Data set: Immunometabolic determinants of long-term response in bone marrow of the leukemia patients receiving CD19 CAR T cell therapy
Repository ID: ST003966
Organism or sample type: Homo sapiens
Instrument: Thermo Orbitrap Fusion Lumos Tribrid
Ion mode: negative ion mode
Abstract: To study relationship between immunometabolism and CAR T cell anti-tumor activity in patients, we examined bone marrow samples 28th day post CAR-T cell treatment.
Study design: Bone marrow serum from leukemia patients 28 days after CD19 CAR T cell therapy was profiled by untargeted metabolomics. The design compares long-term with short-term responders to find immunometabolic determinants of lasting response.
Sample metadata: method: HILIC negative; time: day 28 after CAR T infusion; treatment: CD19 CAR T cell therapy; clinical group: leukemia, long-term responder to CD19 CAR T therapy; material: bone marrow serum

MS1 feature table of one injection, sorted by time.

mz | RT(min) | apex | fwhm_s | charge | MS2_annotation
158.939 | 1.03 | 1.3e7 | 5 | - |
465.359 | 1.03 | 1.2e7 | 2 | 1 | C28H49O5-
463.343 | 1.03 | 1.1e7 | 2 | 1 |
284.060 | 1.03 | 1.0e7 | 2 | - |
491.375 | 1.03 | 6.9e6 | 2 | 1 |
437.328 | 1.03 | 6.0e6 | 2 | 1 |
421.333 | 1.03 | 5.8e6 | 3 | 1 |
519.406 | 1.03 | 5.8e6 | 3 | 1 |
517.390 | 1.03 | 5.6e6 | 3 | 1 |
224.039 | 1.03 | 4.3e6 | 2 | - |
419.317 | 1.03 | 4.3e6 | 2 | 1 |
489.359 | 1.03 | 4.0e6 | 3 | 1 |
567.463 | 1.03 | 4.0e6 | 2 | 1 |
443.317 | 1.03 | 3.8e6 | 2 | 1 |
93.002 | 1.03 | 3.6e6 | 2 | - |
451.343 | 1.03 | 3.2e6 | 3 | 1 |
453.359 | 1.03 | 2.9e6 | 3 | 1 |
417.302 | 1.03 | 2.7e6 | 2 | - |
545.422 | 1.03 | 2.4e6 | 3 | 1 |
431.317 | 1.03 | 2.3e6 | 3 | 1 |
589.448 | 1.03 | 2.0e6 | 2 | 1 |
515.375 | 1.03 | 2.0e6 | 2 | - |
579.499 | 1.03 | 2.0e6 | 3 | 1 |
449.328 | 1.03 | 1.9e6 | 2 | 1 |
569.479 | 1.03 | 1.7e6 | 3 | - |
405.301 | 1.03 | 1.7e6 | 2 | - |
178.297 | 1.03 | 1.5e6 | 2 | - |
425.328 | 1.03 | 1.5e6 | 2 | - |
159.939 | 1.03 | 1.4e6 | 4 | - |
407.317 | 1.03 | 1.3e6 | 2 | - |
252.045 | 1.04 | 8.0e7 | 2 | - | C10H10N3O3S-
391.286 | 1.04 | 1.3e7 | 2 | - | C24H39O4-
591.464 | 1.04 | 1.3e7 | 2 | 1 |
537.416 | 1.04 | 9.7e6 | 2 | 1 |
144.046 | 1.04 | 8.7e6 | 2 | - | Indole-3-carboxaldehyde, C9H7NO [M-H]-
511.401 | 1.04 | 6.6e6 | 3 | 1 |
461.328 | 1.04 | 3.4e6 | 2 | 1 |
435.312 | 1.04 | 3.2e6 | 2 | - |
565.448 | 1.04 | 2.8e6 | 2 | 1 |
509.385 | 1.04 | 2.8e6 | 2 | 1 |
393.301 | 1.04 | 2.7e6 | 2 | - |
483.370 | 1.04 | 2.2e6 | 2 | 1 |
535.401 | 1.04 | 2.2e6 | 3 | 1 |
389.270 | 1.04 | 2.1e6 | 2 | - |
485.385 | 1.04 | 1.8e6 | 2 | - |
409.296 | 1.04 | 1.8e6 | 2 | - |
481.354 | 1.04 | 1.7e6 | 2 | 1 |
415.322 | 1.04 | 1.6e6 | 2 | - |
479.338 | 1.04 | 1.5e6 | 2 | 1 |
533.385 | 1.04 | 1.3e6 | 2 | 1 |
513.416 | 1.04 | 1.3e6 | 2 | - |
507.370 | 1.04 | 1.2e6 | 3 | - |
284.085 | 1.05 | 3.0e7 | 2 | - |
293.176 | 1.05 | 1.2e7 | 2 | 1 |
271.228 | 1.05 | 9.9e6 | 2 | 1 | C16H31O3-
294.056 | 1.05 | 7.9e6 | 2 | - |
236.105 | 1.05 | 3.5e6 | 2 | - |
221.155 | 1.05 | 2.8e6 | 2 | 1 |
241.181 | 1.05 | 2.2e6 | 2 | - |
311.223 | 1.05 | 2.0e6 | 2 | - |
313.239 | 1.05 | 1.7e6 | 2 | - |
309.171 | 1.05 | 1.6e6 | 2 | - |
163.076 | 1.05 | 1.2e6 | 2 | - |
89.024 | 1.08 | 4.7e6 | 55 | - | C3H5O3-
157.901 | 1.09 | 4.9e6 | 3 | - |
112.986 | 1.11 | 5.7e6 | 3 | - |
582.378 | 1.15 | 6.0e6 | 4 | 1 | LPC 18:0, C26H54NO7P [M+CH3COO]-
508.341 | 1.16 | 1.6e6 | 4 | 1 |
580.363 | 1.17 | 3.7e6 | 4 | 1 | C26H52NO7P [M+CH3COO]-
100.934 | 1.17 | 2.4e6 | 5 | - |
602.347 | 1.17 | 1.7e6 | 5 | 1 |
130.944 | 1.17 | 1.4e6 | 5 | - |
578.347 | 1.18 | 2.7e6 | 4 | 1 |
554.347 | 1.19 | 1.1e7 | 3 | 1 |
480.310 | 1.19 | 3.3e6 | 4 | 1 |
266.018 | 1.21 | 3.8e6 | 4 | 2 |
283.264 | 1.24 | 1.1e7 | 18 | 1 |
124.991 | 1.24 | 5.1e6 | 3 | - |
124.991 | 1.27 | 5.6e6 | 3 | 1 |
158.061 | 1.27 | 2.8e6 | 18 | 1 | C10H8NO-
495.406 | 1.27 | 1.7e6 | 7 | 1 | C30H55O5-
96.960 | 1.27 | 1.7e6 | 6 | - |
383.153 | 1.28 | 3.7e7 | 3 | 1 |
238.078 | 1.28 | 8.4e6 | 4 | 2 |
557.458 | 1.28 | 3.2e6 | 5 | 1 |
218.997 | 1.28 | 2.3e6 | 5 | 1 | C7H7O6S-
583.257 | 1.29 | 2.2e7 | 2 | 1 |
501.395 | 1.29 | 1.5e6 | 4 | 1 |
425.364 | 1.30 | 4.2e6 | 3 | 1 |
575.468 | 1.30 | 2.7e6 | 6 | 1 |
449.364 | 1.31 | 3.1e6 | 5 | 1 |
112.986 | 1.32 | 1.5e7 | 41 | 1 |
493.390 | 1.32 | 2.5e6 | 8 | 1 | C30H53O5-
521.421 | 1.32 | 2.1e6 | 7 | 1 |
423.348 | 1.32 | 1.3e6 | 5 | 1 |
447.348 | 1.33 | 8.1e6 | 3 | 1 |
539.432 | 1.33 | 6.2e6 | 4 | 1 | C32H59O6-
473.364 | 1.33 | 2.5e6 | 5 | 1 |
421.333 | 1.33 | 2.4e6 | 3 | 1 | C26H45O4-
439.343 | 1.33 | 1.8e6 | 8 | 1 |
419.317 | 1.33 | 1.7e6 | 5 | 1 |
294.055 | 1.34 | 4.9e7 | 3 | 1 |
445.333 | 1.34 | 2.1e7 | 3 | 1 | C28H45O4-
593.479 | 1.34 | 1.3e7 | 4 | 1 | C36H65O6-
413.201 | 1.34 | 1.1e7 | 3 | 1 |
595.495 | 1.34 | 1.1e7 | 5 | 1 | C36H67O6-
465.359 | 1.34 | 5.6e6 | 6 | 1 | C28H49O5-
391.286 | 1.34 | 5.4e6 | 4 | 1 |
357.051 | 1.34 | 2.7e6 | 3 | 1 |
198.023 | 1.34 | 2.2e6 | 3 | 1 |
577.484 | 1.34 | 1.7e6 | 6 | 1 |
417.302 | 1.34 | 1.6e6 | 4 | 1 |
397.169 | 1.34 | 1.4e6 | 4 | 1 |
467.375 | 1.35 | 1.3e7 | 3 | 1 |
591.464 | 1.35 | 4.8e6 | 5 | 1 | C36H63O6-
110.976 | 1.35 | 3.7e6 | 5 | - |
491.375 | 1.35 | 3.1e6 | 6 | 1 |
437.328 | 1.35 | 3.0e6 | 4 | 1 | C26H45O5-
573.453 | 1.35 | 2.8e6 | 6 | - | C36H61O5-
443.317 | 1.35 | 2.5e6 | 3 | 1 |
433.333 | 1.35 | 1.7e6 | 3 | 1 |
365.270 | 1.36 | 6.3e6 | 3 | 1 | C22H37O4-
144.045 | 1.36 | 5.4e6 | 46 | 1 | Indole-3-carboxaldehyde, C9H7NO [M-H]-
463.343 | 1.36 | 4.5e6 | 7 | 1 |
519.406 | 1.36 | 3.0e6 | 6 | 1 |
567.463 | 1.36 | 1.4e6 | 6 | 1 |
293.176 | 1.37 | 1.1e7 | 5 | 1 | C17H25O4-
236.105 | 1.37 | 2.8e6 | 5 | 1 |
221.155 | 1.37 | 2.1e6 | 6 | 1 |
227.997 | 1.37 | 1.5e6 | 5 | - |
461.328 | 1.37 | 1.4e6 | 7 | 1 |
435.312 | 1.37 | 1.3e6 | 6 | 1 |
429.302 | 1.37 | 1.3e6 | 4 | 1 |
171.103 | 1.38 | 3.6e6 | 4 | - |
517.390 | 1.38 | 3.2e6 | 6 | 1 |
511.401 | 1.38 | 2.3e6 | 6 | 1 |
429.196 | 1.38 | 1.7e6 | 3 | 1 |
165.092 | 1.39 | 3.7e6 | 3 | - | C10H13O2-
509.385 | 1.39 | 1.5e6 | 4 | 1 |
238.078 | 1.40 | 1.6e7 | 3 | 2 |
537.416 | 1.40 | 1.3e7 | 3 | 1 |
351.254 | 1.40 | 2.3e6 | 4 | 1 | C21H35O4-
297.244 | 1.40 | 2.0e6 | 3 | 1 |
339.254 | 1.41 | 2.6e6 | 4 | 1 |
489.359 | 1.41 | 2.5e6 | 7 | 1 |
202.087 | 1.41 | 2.1e6 | 2 | - |
483.370 | 1.41 | 2.0e6 | 5 | 1 |
535.401 | 1.41 | 1.8e6 | 5 | 1 |
485.385 | 1.41 | 1.3e6 | 4 | 1 |
269.212 | 1.41 | 1.3e6 | 3 | - |
299.259 | 1.41 | 1.3e6 | 3 | 1 |
353.270 | 1.41 | 1.2e6 | 3 | 1 |
241.181 | 1.42 | 3.9e6 | 2 | 1 | C14H25O3-
313.239 | 1.42 | 3.8e6 | 3 | 1 | C18H33O4-
263.129 | 1.42 | 3.3e6 | 2 | - |
481.354 | 1.42 | 1.7e6 | 4 | 1 |
337.239 | 1.42 | 1.6e6 | 4 | 1 |
239.085 | 1.42 | 1.6e6 | 3 | 2 |
441.359 | 1.42 | 1.4e6 | 3 | 1 |
231.052 | 1.42 | 1.3e6 | 3 | 2 |
271.228 | 1.42 | 6.5e6 | 2 | 1 | C16H31O3-
425.201 | 1.42 | 2.5e6 | 4 | 1 | C22H33O6S-
431.317 | 1.42 | 2.5e6 | 3 | 1 |
239.165 | 1.42 | 2.1e6 | 2 | - |
385.239 | 1.42 | 1.9e6 | 2 | 1 |
385.169 | 1.43 | 6.3e6 | 6 | 1 |
311.223 | 1.43 | 5.1e6 | 7 | 1 |
389.270 | 1.43 | 3.1e6 | 2 | 1 | C24H37O4-
283.109 | 1.43 | 2.1e6 | 3 | 1 |
241.087 | 1.44 | 2.0e7 | 7 | 1 |
242.176 | 1.49 | 2.1e6 | 4 | 1 |
309.207 | 1.49 | 1.8e6 | 11 | 1 |
285.207 | 1.49 | 1.2e6 | 7 | 1 |
453.323 | 1.53 | 1.3e6 | 7 | 1 | C26H45O6-
87.009 | 1.55 | 1.3e6 | 11 | - | C3H3O3-
224.062 | 1.57 | 2.6e7 | 16 | 2 |
238.078 | 1.58 | 9.0e6 | 10 | 2 |
225.060 | 1.58 | 2.1e6 | 16 | 2 |
187.134 | 1.58 | 1.7e6 | 5 | 1 | C10H19O3-
391.286 | 1.59 | 1.8e7 | 4 | 1 | C24H39O4-
451.307 | 1.59 | 3.5e6 | 4 | 1 | C26H43O6-
225.070 | 1.62 | 1.3e6 | 9 | 2 |
130.066 | 1.66 | 1.0e7 | 7 | 1 |
174.056 | 1.66 | 9.5e6 | 7 | 1 | C10H8NO2-
310.050 | 1.74 | 2.9e6 | 9 | 1 | C12H12N3O5S-
241.087 | 1.81 | 3.4e7 | 8 | 1 |
167.087 | 1.81 | 1.2e6 | 8 | 1 |
112.986 | 1.86 | 1.1e7 | 8 | - |
115.040 | 1.86 | 6.2e6 | 2 | - |
112.986 | 1.95 | 1.1e7 | 2 | - |
267.124 | 1.96 | 4.3e6 | 11 | 1 | C14H19O5-
129.056 | 2.03 | 1.1e8 | 17 | 1 |
281.101 | 2.03 | 3.2e6 | 14 | 1 |
298.015 | 2.03 | 1.6e6 | 19 | - |
111.020 | 2.07 | 1.3e6 | 9 | 1 |
112.986 | 2.09 | 1.1e7 | 2 | - |
115.040 | 2.14 | 1.2e7 | 17 | - |
78.919 | 2.16 | 1.8e6 | 2 | - |
420.158 | 2.16 | 1.5e6 | 18 | - |
360.137 | 2.17 | 1.6e6 | 18 | - |
112.986 | 2.20 | 1.3e7 | 7 | - |
80.917 | 2.20 | 5.2e6 | 3 | - |
287.994 | 2.24 | 2.1e7 | 239 | 1 |
115.040 | 2.24 | 2.1e7 | 6 | - |
78.919 | 2.24 | 8.8e6 | 4 | - |
158.939 | 2.28 | 1.3e7 | 69 | - |
112.986 | 2.28 | 1.3e7 | 34 | - |
134.895 | 2.28 | 1.9e6 | 21 | - |
78.919 | 2.29 | 1.5e7 | 2 | - |
159.939 | 2.29 | 1.5e6 | 70 | 1 |
117.929 | 2.30 | 1.8e6 | 57 | 1 |
242.176 | 2.31 | 1.5e6 | 17 | - |
80.917 | 2.32 | 2.3e7 | 5 | - |
116.928 | 2.32 | 1.6e7 | 57 | 1 |
293.176 | 2.32 | 7.0e6 | 20 | 1 | C17H25O4-
89.024 | 2.32 | 5.0e6 | 32 | - | C3H5O3-
236.105 | 2.32 | 2.0e6 | 20 | 1 |
246.075 | 2.32 | 1.9e6 | 18 | 2 |
119.017 | 2.32 | 1.3e6 | 25 | - |
172.958 | 2.33 | 1.4e6 | 13 | - |
115.040 | 2.34 | 4.4e7 | 2 | 1 |
78.919 | 2.36 | 3.8e7 | 5 | - |
224.062 | 2.38 | 5.8e7 | 13 | 2 |
311.169 | 2.38 | 6.4e6 | 27 | 1 | C17H27O3S-
325.184 | 2.38 | 5.1e6 | 27 | 1 |
225.060 | 2.38 | 4.7e6 | 12 | 2 |
339.200 | 2.38 | 2.5e6 | 25 | 1 |
554.347 | 2.39 | 3.1e6 | 24 | 1 |
115.040 | 2.40 | 4.5e7 | 7 | 1 |
297.153 | 2.40 | 2.4e6 | 30 | 1 | C16H25O3S-
225.070 | 2.41 | 1.5e6 | 26 | 2 |
137.024 | 2.42 | 5.7e6 | 8 | 1 | C7H5O3-
89.025 | 2.42 | 4.2e6 | 2 | - | C3H5O3-
93.035 | 2.42 | 1.5e6 | 8 | 1 |
80.917 | 2.45 | 5.6e7 | 16 | - |
78.919 | 2.45 | 5.1e7 | 13 | - |
115.040 | 2.46 | 4.1e7 | 2 | - |
239.093 | 2.47 | 2.7e6 | 11 | 1 | C12H15O5-
180.842 | 2.51 | 8.3e6 | 9 | - |
178.844 | 2.51 | 8.3e6 | 9 | - |
89.025 | 2.65 | 3.4e6 | 2 | - | C3H5O3-
121.029 | 2.78 | 1.3e6 | 131 | 1 |
112.986 | 2.81 | 1.0e7 | 2 | - |
113.024 | 2.82 | 2.7e6 | 57 | 1 |
131.035 | 2.86 | 1.9e6 | 38 | - |
89.024 | 2.88 | 4.5e6 | 33 | - | C3H5O3-
87.009 | 2.93 | 1.6e6 | 4 | - | C3H3O3-
117.056 | 2.99 | 2.3e6 | 17 | - |
101.025 | 3.02 | 2.6e6 | 2 | - | C4H5O3-
131.071 | 3.05 | 2.9e6 | 27 | - | C6H11O3-
101.024 | 3.06 | 3.1e6 | 4 | - | C4H5O3-
165.056 | 3.09 | 1.3e6 | 24 | 1 | 3-phenyllactic acid, C9H10O3 [M-H]-
112.986 | 3.13 | 1.0e7 | 2 | - |
101.025 | 3.13 | 3.4e6 | 2 | - | C4H5O3-
101.024 | 3.16 | 4.0e6 | 6 | - | C4H5O3-
116.929 | 3.20 | 5.0e6 | 2 | - |
112.986 | 3.21 | 9.8e6 | 2 | - |
116.929 | 3.33 | 6.9e6 | 2 | - |
116.929 | 3.35 | 7.7e6 | 4 | - |
112.986 | 3.36 | 1.1e7 | 7 | - |
101.024 | 3.36 | 4.8e6 | 16 | 1 | C4H5O3-
257.078 | 3.43 | 1.2e6 | 16 | 1 | C10H13N2O6-
112.986 | 3.44 | 1.1e7 | 5 | - |
116.929 | 3.45 | 8.6e6 | 6 | - |
116.928 | 3.49 | 8.3e6 | 2 | - |
246.075 | 3.61 | 1.7e6 | 29 | - |
87.009 | 3.63 | 2.7e6 | 46 | - | C3H3O3-
112.986 | 3.66 | 1.1e7 | 9 | - |
112.986 | 3.72 | 1.1e7 | 5 | - |
151.051 | 3.79 | 1.8e7 | 23 | 1 | C7H7N2O2-
112.986 | 3.79 | 1.0e7 | 2 | - |
122.084 | 3.79 | 2.5e6 | 27 | - |
112.052 | 3.86 | 3.2e6 | 3 | - |
112.986 | 3.87 | 1.0e7 | 5 | - |
117.056 | 3.93 | 3.9e7 | 28 | 1 | C5H9O3-
118.059 | 3.93 | 2.3e6 | 28 | 1 |
112.986 | 4.04 | 1.1e7 | 8 | - |
361.125 | 4.04 | 4.3e6 | 14 | 1 |
112.052 | 4.16 | 1.8e7 | 15 | 1 |
279.039 | 4.16 | 5.0e6 | 19 | 1 |
116.929 | 4.17 | 9.7e6 | 46 | - |
122.976 | 4.17 | 3.3e6 | 65 | 1 | C2H3O4S-
303.083 | 4.17 | 1.6e6 | 17 | 1 |
243.062 | 4.18 | 3.2e7 | 18 | 1 |
331.078 | 4.22 | 1.9e7 | 15 | 1 |
112.052 | 4.22 | 1.9e7 | 8 | - |
306.058 | 4.22 | 3.4e6 | 19 | - |
357.055 | 4.22 | 1.6e6 | 17 | - |
116.929 | 4.22 | 8.6e6 | 2 | - |
245.078 | 4.23 | 2.3e6 | 18 | - |
122.976 | 4.27 | 3.0e6 | 2 | - | C2H3O4S-
112.986 | 4.34 | 1.1e7 | 22 | - |
135.031 | 4.35 | 2.5e7 | 19 | 1 | C5H3N4O-
204.067 | 4.42 | 1.4e6 | 27 | - | Indolelactic acid, C11H11NO3 [M-H]-
122.976 | 4.48 | 3.0e6 | 11 | - | C2H3O4S-
197.007 | 4.57 | 2.1e6 | 36 | - |
255.968 | 4.57 | 1.6e6 | 41 | - |
122.976 | 4.58 | 2.8e6 | 2 | - | C2H3O4S-
87.009 | 4.59 | 4.2e7 | 29 | 1 | C3H3O3-
89.025 | 4.59 | 2.6e6 | 2 | - | C3H5O3-
112.986 | 4.60 | 1.1e7 | 23 | - |
87.009 | 4.62 | 4.2e7 | 10 | 1 | C3H3O3-
610.373 | 4.70 | 1.4e6 | 28 | - |
122.976 | 4.71 | 3.0e6 | 27 | - | C2H3O4S-
582.342 | 4.71 | 2.7e6 | 29 | 1 |
112.986 | 4.85 | 1.1e7 | 53 | - |
141.017 | 4.89 | 1.8e6 | 63 | - |
87.009 | 4.90 | 5.4e6 | 8 | - | C3H3O3-
508.341 | 4.97 | 1.4e6 | 22 | 1 | C25H51NO7P-
582.378 | 4.98 | 4.9e6 | 22 | 1 | LPC 18:0, C26H54NO7P [M+CH3COO]-
103.040 | 5.02 | 6.4e6 | 10 | - | C4H7O3-
580.362 | 5.08 | 3.3e6 | 25 | 1 | C28H55NO9P-
73.029 | 5.08 | 2.3e6 | 31 | - |
95.025 | 5.08 | 1.3e6 | 48 | - | C4H3N2O-
578.347 | 5.15 | 3.5e6 | 24 | 1 |
554.346 | 5.20 | 1.8e7 | 23 | 1 |
480.310 | 5.20 | 6.7e6 | 24 | 1 |
353.161 | 5.21 | 1.3e7 | 10 | 1 | C18H25O7-
311.140 | 5.22 | 2.1e6 | 7 | 1 |
761.582 | 5.26 | 1.3e6 | 4 | 1 |
87.009 | 5.31 | 1.9e6 | 2 | - | C3H3O3-
122.976 | 5.31 | 1.7e6 | 9 | - | C2H3O4S-
103.040 | 5.32 | 5.0e6 | 2 | - | C4H7O3-
199.038 | 5.32 | 1.6e6 | 8 | 1 | C6H12ClO5-
163.061 | 5.36 | 6.3e6 | 13 | 1 | C6H11O5-
87.009 | 5.36 | 2.1e6 | 11 | - | C3H3O3-
332.021 | 5.36 | 1.2e6 | 12 | 1 |
223.082 | 5.37 | 3.0e7 | 13 | 1 |
476.279 | 5.37 | 1.7e6 | 11 | 1 | LPE 18:2, C23H44NO7P [M-H]-
103.040 | 5.41 | 1.4e7 | 7 | - | C4H7O3-
582.378 | 5.43 | 1.9e7 | 3 | 1 | LPC 18:0, C26H54NO7P [M+CH3COO]-
602.347 | 5.43 | 5.4e6 | 3 | 1 |
508.341 | 5.43 | 5.2e6 | 3 | 1 | C25H51NO7P-
604.362 | 5.43 | 1.6e6 | 4 | 1 |
528.310 | 5.43 | 1.2e6 | 3 | 1 | C27H47NO7P-
580.362 | 5.44 | 1.2e7 | 3 | 1 | C28H55NO9P-
506.325 | 5.44 | 3.3e6 | 3 | 1 |
578.347 | 5.47 | 1.5e7 | 3 | 1 |
504.310 | 5.47 | 3.9e6 | 3 | 1 | C25H47NO7P-
267.108 | 5.47 | 2.9e6 | 9 | 1 | C10H19O8-
554.347 | 5.48 | 8.6e7 | 3 | 1 |
480.310 | 5.48 | 2.6e7 | 3 | 1 |
109.041 | 5.48 | 3.1e6 | 26 | 1 | C5H5N2O-
500.279 | 5.49 | 1.6e6 | 3 | 1 |
552.331 | 5.50 | 4.4e6 | 3 | 1 |
478.294 | 5.50 | 2.4e6 | 3 | 1 | LPE 18:1, C23H46NO7P [M-H]-
436.284 | 5.50 | 1.4e6 | 2 | - | C21H43NO6P-
151.026 | 5.52 | 1.6e7 | 5 | 1 |
526.316 | 5.52 | 1.8e6 | 2 | 1 |
476.279 | 5.52 | 1.7e6 | 2 | 1 | LPE 18:2, C23H44NO7P [M-H]-
452.279 | 5.53 | 1.8e6 | 3 | 1 | LPE 16:0, C21H44NO7P [M-H]-
524.279 | 5.54 | 2.8e6 | 2 | 1 | LPE 22:6, C27H44NO7P [M-H]-
158.939 | 5.54 | 1.5e6 | 28 | 1 |
500.279 | 5.55 | 9.0e6 | 2 | 1 |
480.310 | 5.55 | 4.8e6 | 2 | 1 |
478.294 | 5.56 | 6.8e6 | 2 | 1 | LPE 18:1, C23H46NO7P [M-H]-
116.928 | 5.56 | 2.5e6 | 5 | - |
476.278 | 5.58 | 8.2e6 | 2 | 1 | LPE 18:2, C23H44NO7P [M-H]-
109.041 | 5.58 | 1.9e6 | 9 | - | C5H5N2O-
452.279 | 5.59 | 5.7e6 | 2 | 1 | LPE 16:0, C21H44NO7P [M-H]-
103.040 | 5.60 | 4.5e7 | 7 | 1 | C4H7O3-
271.999 | 5.61 | 2.1e6 | 16 | 1 |
104.043 | 5.64 | 2.1e6 | 10 | 1 |
229.069 | 5.64 | 1.8e6 | 7 | 1 |
369.155 | 5.66 | 6.1e6 | 2 | 1 | C18H25O8-
103.040 | 5.67 | 4.3e7 | 5 | - | C4H7O3-
89.024 | 5.69 | 2.8e6 | 8 | - | C3H5O3-
112.986 | 5.70 | 6.0e6 | 3 | - |
254.623 | 5.70 | 4.0e6 | 2 | 2 |
116.928 | 5.70 | 3.1e6 | 8 | - |
510.253 | 5.70 | 1.4e6 | 2 | 1 | C26H40NO7S-
224.079 | 5.71 | 1.7e6 | 4 | 1 | Acyclovir, C8H11N5O3 [M-H]-
116.929 | 5.72 | 3.1e6 | 4 | - |
448.307 | 5.74 | 1.1e7 | 3 | 1 |
369.156 | 5.77 | 1.5e6 | 3 | 1 | C18H25O8-
103.040 | 5.78 | 2.3e7 | 6 | - | C4H7O3-
222.135 | 5.78 | 2.0e6 | 3 | 1 |
116.929 | 5.82 | 3.0e6 | 4 | - |
92.928 | 5.83 | 1.3e6 | 4 | - |
134.895 | 5.84 | 1.5e7 | 4 | 1 |
181.051 | 5.84 | 5.6e6 | 3 | 1 | C9H9O4-
197.808 | 5.84 | 1.9e6 | 3 | 1 |
135.895 | 5.84 | 1.7e6 | 4 | 1 |
195.811 | 5.84 | 1.6e6 | 3 | 1 |
92.928 | 5.84 | 1.6e6 | 2 | - |
112.986 | 5.94 | 1.3e6 | 2 | - |
112.986 | 6.04 | 5.3e6 | 2 | 1 |
112.986 | 6.07 | 6.2e6 | 34 | 1 |
89.024 | 6.10 | 7.9e6 | 8 | - | C3H5O3-
116.928 | 6.10 | 2.0e6 | 2 | - |
158.939 | 6.10 | 1.7e6 | 14 | 1 |
263.104 | 6.11 | 1.4e7 | 3 | 1 | Phenylacetylglutamine, C13H16N2O4 [M-H]-
103.040 | 6.14 | 1.8e6 | 5 | - | C4H7O3-
263.104 | 6.19 | 5.3e6 | 2 | 1 | Phenylacetylglutamine, C13H16N2O4 [M-H]-
103.040 | 6.22 | 1.4e6 | 19 | - | C4H7O3-
132.900 | 6.23 | 1.5e6 | 14 | - |
153.869 | 6.23 | 1.4e6 | 12 | - |
134.895 | 6.24 | 3.0e7 | 14 | 1 |
135.895 | 6.24 | 3.3e6 | 14 | - |
94.925 | 6.27 | 1.3e6 | 21 | - |
